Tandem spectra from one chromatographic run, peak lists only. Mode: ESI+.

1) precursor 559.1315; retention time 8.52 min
(223.0637 12);(224.0639 6);(225.0602 11);(226.0429 7);(227.0382 8);(285.0104 6);(287.0069 6);(299.0620 7);(300.0636 7);(301.0579 17);(355.0689 8);(356.0723 8);(357.0664 15);(559.1300 100)

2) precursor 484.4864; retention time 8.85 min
(123.0549 5);(482.4792 8);(484.4887 100)

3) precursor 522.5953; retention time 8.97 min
(520.5789 6);(522.5956 100)

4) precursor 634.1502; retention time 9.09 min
(223.0634 7);(224.0623 6);(225.0578 7);(288.0052 6);(300.0645 7);(301.0606 8);(302.0576 6);(355.0692 8);(356.0702 9);(357.0689 18);(358.0677 16);(359.0641 6);(374.0942 6);(634.1509 100)

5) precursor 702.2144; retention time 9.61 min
(223.0624 49);(225.0423 24);(281.0499 12);(285.0087 32);(297.0808 11);(299.0610 52);(300.0609 12);(355.0697 100);(356.0697 39);(357.0690 16);(359.0276 46);(360.0291 11);(371.1006 28);(429.0908 19)

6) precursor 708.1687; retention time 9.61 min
(223.0654 9);(225.0484 5);(299.0593 13);(301.0571 8);(302.0629 5);(356.0697 14);(357.0670 18);(358.0673 21);(359.0316 7);(360.0308 6);(361.0313 6);(362.0266 8);(431.0909 5);(708.1706 100)

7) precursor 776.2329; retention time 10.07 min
(223.0631 28);(281.0491 12);(285.0109 21);(297.0807 13);(299.0616 46);(300.0606 14);(355.0702 100);(356.0704 30);(357.0669 20);(359.0299 41);(360.0284 15);(371.1021 37);(372.1010 15);(429.0877 31)

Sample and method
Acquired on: impact
Study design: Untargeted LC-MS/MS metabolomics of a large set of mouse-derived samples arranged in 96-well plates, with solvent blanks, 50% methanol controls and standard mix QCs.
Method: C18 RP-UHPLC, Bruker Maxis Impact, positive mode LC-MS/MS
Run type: blank
Keywords: GNPS, Metabolomics, mus musculus
